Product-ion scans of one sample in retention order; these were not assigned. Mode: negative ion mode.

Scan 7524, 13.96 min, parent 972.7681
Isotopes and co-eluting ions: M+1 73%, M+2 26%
strong (>30%): 255.2331 449.4326
medium (5-30%): 281.2486 423.4202 701.9164 912.7490 694.5349 138.8786 351.9802 170.8693 88.0684 449.3744

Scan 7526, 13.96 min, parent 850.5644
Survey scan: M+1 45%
strong (>30%): 255.2325 327.2343 60.9460 702.0020
medium (5-30%): 283.2451 479.6597 178.8026 240.1215 233.9036 279.7820

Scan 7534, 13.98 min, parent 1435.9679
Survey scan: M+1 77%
strong (>30%): 214.9877 152.9953 279.2341 281.2494 277.2178 267.2346
medium (5-30%): 265.2152 413.2093 415.2257 241.2167 269.2472 403.2276 253.2170 1414.5833 132.0051 743.7742 802.4620 144.9196

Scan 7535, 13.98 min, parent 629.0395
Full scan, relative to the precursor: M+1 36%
strong (>30%): 629.0395
weak (<5%): 609.0306 301.7093 60.9506 347.0117 60.9474 416.0308 481.0096 533.8611 320.3347 327.7836 209.9750

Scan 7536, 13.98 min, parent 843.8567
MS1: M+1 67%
strong (>30%): 843.8557
medium (5-30%): 60.9498 702.4561 60.9466 501.7097 223.0995 178.8334

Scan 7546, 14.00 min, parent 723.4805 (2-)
strong (>30%): 281.2492 279.2334 277.2179 152.9953
medium (5-30%): 282.2528 280.2371 278.2218 413.2119 415.2234
weak (<5%): 709.6239 253.2173 305.2458 417.2436 255.2313 283.2638 277.1844 329.2145 251.7118 174.6437 112.8328 100.4178 625.4221 103.2744 183.3995

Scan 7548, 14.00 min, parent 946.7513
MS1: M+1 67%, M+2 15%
strong (>30%): 255.2331 423.4214
medium (5-30%): 702.3834 886.7168
weak (<5%): 680.1365 602.4318 168.0429 377.8758 504.7995 521.6152 273.7845 78.9580 149.9059

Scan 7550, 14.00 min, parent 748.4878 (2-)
strong (>30%): 279.2335 281.2491 152.9953 277.2179
medium (5-30%): 327.2338 282.2524 305.2506 283.2628 415.2276 255.2329 280.2348 284.2659
weak (<5%): 303.2315 417.2364 329.2477 307.2631 701.5878 278.2188 328.2338 301.2179 256.2356 413.2117 253.2134 277.1883 220.0896 176.6213 1025.7832 388.9975

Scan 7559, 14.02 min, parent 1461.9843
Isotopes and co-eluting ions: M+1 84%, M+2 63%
strong (>30%): 152.9952 279.2333 277.2180 281.2493
medium (5-30%): 267.2319 710.3498 413.2115 415.2268 295.2621 710.4825 305.2492 293.2490 491.9806 265.2153 199.1878 294.0888 417.2467 946.0790 309.3425 117.0854

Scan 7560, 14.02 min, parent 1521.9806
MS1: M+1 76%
strong (>30%): 152.9952 279.2338 281.2484 277.2157 255.2318
medium (5-30%): 709.8890 305.2462 415.2259 327.2331 410.2340 170.0997 230.7598 164.6270 167.0555 225.8438

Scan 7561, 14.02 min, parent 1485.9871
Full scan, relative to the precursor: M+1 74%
strong (>30%): 152.9951 279.2339 281.2496 267.2340 277.2189 269.2468
medium (5-30%): 709.3879 709.5070 415.2240 1041.3557 127.9327 339.9964

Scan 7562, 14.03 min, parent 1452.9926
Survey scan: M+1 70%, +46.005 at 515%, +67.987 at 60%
strong (>30%): 152.9953 279.2336 281.2482 280.2367 282.2522 277.2169
medium (5-30%): 709.4606 278.2183 415.2213 301.7137 417.2352 698.4832 835.0797

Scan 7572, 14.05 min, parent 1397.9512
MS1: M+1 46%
strong (>30%): 152.9952 279.2335 227.2018 281.2486 253.2159 277.2148
medium (5-30%): 415.2240 708.0776 363.1949 702.4703 219.0001 652.2881 123.1575 135.9989 133.0668

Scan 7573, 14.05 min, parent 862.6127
strong (>30%): 60.9481 213.0130 701.9224 435.0162 267.9081 654.3685 101.0243

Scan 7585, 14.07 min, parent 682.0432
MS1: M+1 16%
strong (>30%): 453.0337 682.0416 213.0148
medium (5-30%): 143.0108 650.0508 60.9472 229.0098
weak (<5%): 60.9438 526.1071

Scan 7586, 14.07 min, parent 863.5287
strong (>30%): 213.0149 702.1498 60.9442 502.9710 729.1139 60.9473 753.1545 363.1352 242.2696 163.8005

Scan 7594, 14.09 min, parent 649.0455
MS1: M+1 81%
strong (>30%): 649.0461
medium (5-30%): 435.0233
weak (<5%): 629.0380 367.0190 580.0475 60.9532 347.0125 213.0132 387.0268 599.8694 60.9501 540.0300 114.0041 151.9926 74.0601 156.8360 147.0065

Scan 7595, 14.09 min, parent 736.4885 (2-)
strong (>30%): 281.2490 279.2335 277.2179 152.9955 305.2492
medium (5-30%): 307.2641 303.2336 415.2249 280.2375 255.2328 282.2500 278.2196 413.2098 301.7048 253.2146 301.2156
weak (<5%): 306.2496 309.2784 702.6886 417.2420 416.2279 645.4738 256.2341 117.5676 964.8828 464.8308 121.3781 308.2646

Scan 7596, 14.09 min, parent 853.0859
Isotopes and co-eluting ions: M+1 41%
strong (>30%): 215.1249 853.0854
medium (5-30%): 60.9043 213.0141 329.2530 233.1042 255.2337 277.1765 260.1696 457.7333 387.7304 361.0550 90.1125

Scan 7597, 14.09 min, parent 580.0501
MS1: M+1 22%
strong (>30%): 580.0500
medium (5-30%): 367.0351
weak (<5%): 559.0331 491.0443 560.0436 60.9495 152.9947 319.0367 281.2487 347.0302 330.7485 400.8872

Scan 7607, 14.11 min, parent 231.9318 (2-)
strong (>30%): 175.9414 99.9249 187.9416 186.9338 116.9278 115.9199 143.9514 100.9327 142.9436 129.9356
medium (5-30%): 157.9309 84.9378 144.9229 113.9405 147.9462 218.9238 85.9456 141.9353 128.9281
weak (<5%): 60.9478 101.9405 158.9385 83.9297 127.8696 98.9542 114.9491 188.9436 176.9453

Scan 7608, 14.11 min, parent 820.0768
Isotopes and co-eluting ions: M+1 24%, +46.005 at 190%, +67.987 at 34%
strong (>30%): 820.0723
medium (5-30%): 701.3537 269.2489 60.9498 60.9526 788.4316 321.1744 443.3294

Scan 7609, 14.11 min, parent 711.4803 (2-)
strong (>30%): 281.2489 279.2334 253.2174 277.2179
medium (5-30%): 152.9953 282.2521 218.9495 255.2308 415.2250 254.2197
weak (<5%): 280.2341 389.2068 413.2088 253.1906 227.2015 1283.2681 690.9993 1074.3658 278.2194 111.8750 185.4570

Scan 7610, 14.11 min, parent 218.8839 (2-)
strong (>30%): 174.9895 198.9994 178.9918 170.9872 198.9816 190.9930 60.5972
medium (5-30%): 154.9919 142.8979 175.0365 158.8920 159.8929 132.9898 186.8881 65.4778 189.1685 201.8355 93.5614 130.6506 78.3950 56.2403 55.3506 192.6057 117.5562 56.2793 90.3231 62.4694 98.0565

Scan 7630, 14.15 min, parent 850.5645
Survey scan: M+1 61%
strong (>30%): 255.2341 708.9045 301.7098 60.9545 327.2364 155.9624 60.9515
medium (5-30%): 108.0314

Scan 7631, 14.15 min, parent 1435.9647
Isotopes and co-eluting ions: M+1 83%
strong (>30%): 214.9820 152.9953 279.2335 215.0084 277.2156 281.2471
medium (5-30%): 267.2310 415.2234 413.2094 241.2166 995.4876 507.2585 265.2159

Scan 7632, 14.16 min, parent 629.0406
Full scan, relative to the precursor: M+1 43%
strong (>30%): 629.0396
weak (<5%): 60.9493 301.7053 609.0344 501.0146 481.0114 560.0475 131.9281 65.8839 97.9118 175.1401

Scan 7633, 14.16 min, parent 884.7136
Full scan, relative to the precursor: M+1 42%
strong (>30%): 281.2493
medium (5-30%): 78.9582 423.4218 283.2658 301.7045 168.0425 702.4194 112.0338 711.4637 390.8586 882.6434 725.9913 469.7334

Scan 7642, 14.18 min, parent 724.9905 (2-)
strong (>30%): 281.2491 279.2333
medium (5-30%): 277.2178 152.9952 282.2526 280.2368 278.2220 415.2238
weak (<5%): 301.6530 709.3959 413.2093 417.2393 305.2487 253.2161 307.2625 709.5313 416.2249 382.2388 948.4041 1045.5997 282.2221 363.7225 497.9161

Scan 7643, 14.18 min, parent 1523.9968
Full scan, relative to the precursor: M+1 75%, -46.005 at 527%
strong (>30%): 279.2328 152.9952 281.2473 708.0219 305.2472
medium (5-30%): 277.2170 415.2203 307.2639 792.3086 282.2527 343.8918 178.9879 351.5336 106.1549 254.4215

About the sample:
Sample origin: Danio rerio
Mass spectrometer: Thermo Q Exactive HF-X Orbitrap
Method: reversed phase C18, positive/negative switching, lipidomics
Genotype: wild type
Time: 4 weeks
Material: muscle
This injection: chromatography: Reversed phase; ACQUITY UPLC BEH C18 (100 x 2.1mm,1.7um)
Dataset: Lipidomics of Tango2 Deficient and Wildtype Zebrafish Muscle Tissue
